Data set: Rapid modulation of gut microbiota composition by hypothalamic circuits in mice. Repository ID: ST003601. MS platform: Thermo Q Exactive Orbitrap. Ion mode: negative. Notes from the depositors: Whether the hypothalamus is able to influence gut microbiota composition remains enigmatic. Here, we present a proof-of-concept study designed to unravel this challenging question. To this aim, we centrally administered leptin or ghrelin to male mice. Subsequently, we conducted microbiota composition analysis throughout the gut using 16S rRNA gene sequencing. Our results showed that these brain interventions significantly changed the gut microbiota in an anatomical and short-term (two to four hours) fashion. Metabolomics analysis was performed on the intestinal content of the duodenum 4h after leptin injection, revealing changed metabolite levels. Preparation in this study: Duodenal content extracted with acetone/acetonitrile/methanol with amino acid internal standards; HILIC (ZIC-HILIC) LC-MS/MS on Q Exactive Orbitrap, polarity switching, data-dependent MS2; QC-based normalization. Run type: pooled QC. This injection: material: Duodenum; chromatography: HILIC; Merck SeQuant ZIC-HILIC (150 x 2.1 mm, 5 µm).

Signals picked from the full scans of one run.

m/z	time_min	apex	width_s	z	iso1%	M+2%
208.9349	0.18	5.8e4	43	-	-	-
216.8542	0.24	2.5e5	13	-	-	-
130.0885	0.24	1.9e4	36	-	-	-
90.9912	0.29	3.0e4	29	-	-	-
86.9973	0.29	1.8e4	33	-	-	-
126.9817	0.35	1.8e4	36	-	-	-
181.9005	0.40	2.1e4	23	-	-	-
267.0210	0.40	1.9e4	33	-	-	-
114.9929	0.46	3.1e4	29	-	-	-
193.9793	0.46	2.9e4	29	-	-	-
121.9526	0.46	2.2e4	29	-	-	-
201.1250	0.46	1.9e4	33	-	-	-
419.0111	0.56	3.1e4	19	-	-	-
229.0857	0.56	2.9e4	29	-	-	-
251.8385	0.56	2.6e4	29	-	-	-
253.8352	0.56	1.7e4	19	-	-	-
112.9563	0.56	1.7e4	23	-	-	-
133.9966	0.56	1.4e4	26	-	-	-
229.9375	0.62	3.0e4	43	-	-	-
127.9406	0.62	2.4e4	33	-	-	-
68.0142	0.62	1.9e4	33	-	-	-
152.0111	0.62	1.9e4	16	-	-	-
189.8627	0.62	1.6e4	26	-	-	-
183.0005	0.67	1.0e5	43	-	-	-
183.0568	0.67	5.4e4	13	-	-	-
140.0114	0.67	5.4e4	33	-	-	-
73.9708	0.67	2.8e4	36	-	-	-
91.0202	0.67	2.7e4	56	-	-	-
183.0053	0.73	1.3e5	55	-	-	-
141.0319	0.73	2.7e4	29	-	-	-
182.9982	0.78	2.8e5	49	-	-	-
405.1954	0.78	1.3e5	10	-	-	-
309.1738	0.84	3.9e5	13	-	-	-
91.0227	0.84	2.6e4	60	-	-	-
279.2329	0.89	4.8e5	10	-	-	-
68.9953	0.89	2.7e5	17	-	-	-
347.1868	0.89	1.9e5	20	-	-	-
183.0119	0.89	7.0e4	17	-	-	-
283.2641	0.89	5.8e4	24	-	-	-
393.1928	0.95	2.6e5	14	-	-	-
391.1788	0.95	2.3e5	14	-	-	-
375.2755	0.95	2.0e5	14	-	-	-
416.2654	0.95	1.7e5	14	-	-	-
363.1815	0.95	1.0e5	20	-	-	-
407.2109	0.95	8.5e4	13	-	-	-
365.1979	0.95	6.6e4	20	-	-	-
107.9951	0.95	5.7e4	73	-	-	-
435.2062	0.95	2.5e4	14	-	-	-
129.0571	1.01	5.0e5	14	-	-	-
117.0572	1.01	2.6e5	20	-	-	-
349.2408	1.01	2.2e5	17	-	-	-
91.0280	1.01	2.0e5	20	-	-	-
187.0985	1.01	1.9e5	20	-	-	-
159.0674	1.01	1.8e5	20	-	-	-
158.0833	1.01	1.6e5	17	-	-	-
172.0275	1.01	1.6e5	14	-	-	-
116.0367	1.01	1.3e5	24	-	-	-
142.0522	1.01	9.5e4	14	-	-	-
102.0206	1.01	8.3e4	53	-	-	-
395.2081	1.01	7.2e4	40	-	-	-
185.0575	1.01	2.6e4	20	-	-	-
96.0099	1.06	4.5e5	14	-	-	-
313.0994	1.06	4.4e5	10	-	-	-
166.0155	1.06	3.3e5	14	-	-	-
315.0963	1.06	1.6e5	10	-	-	-
556.3316	1.06	4.3e4	10	-	-	-
91.0150	1.06	3.4e4	40	-	-	-
340.1186	1.12	5.5e5	17	-	-	-
885.5525	1.12	1.2e5	14	-	-	-
126.0210	1.12	9.7e4	24	-	-	-
187.8617	1.12	5.6e4	20	-	-	-
92.9755	1.12	4.6e4	17	-	-	-
388.9691	1.12	4.0e4	13	-	-	-
160.8980	1.12	3.4e4	13	-	-	-
121.0308	1.18	5.0e5	13	-	-	-
138.0209	1.18	2.8e5	13	-	-	-
281.0989	1.18	2.2e5	17	-	-	-
129.0320	1.18	1.0e5	24	-	-	-
146.9671	1.18	1.0e5	17	-	-	-
136.0528	1.18	8.3e4	43	-	-	-
470.2765	1.18	7.1e4	14	-	-	-
257.1760	1.18	6.8e4	17	-	-	-
112.0166	1.18	3.9e4	17	-	-	-
191.1084	1.18	3.8e4	17	-	-	-
140.9873	1.23	3.4e5	13	-	-	-
121.0057	1.23	3.2e5	13	-	-	-
441.2410	1.23	2.3e5	17	-	-	-
148.0450	1.23	1.7e5	20	-	-	-
118.0173	1.23	1.7e5	23	-	-	-
392.2289	1.23	1.7e5	13	-	-	-
271.2276	1.23	1.6e5	17	-	-	-
109.0420	1.23	1.3e5	23	-	-	-
221.0127	1.23	9.9e4	17	-	-	-
164.0728	1.23	4.3e4	17	-	-	-
82.0302	1.23	4.1e4	13	-	-	-
134.0373	1.23	2.6e4	23	-	-	-
126.9303	1.29	1.4e5	10	-	-	-
61.9899	1.29	5.4e4	34	-	-	-
125.0369	1.29	5.0e4	17	-	-	-
121.0420	1.29	4.0e4	20	-	-	-
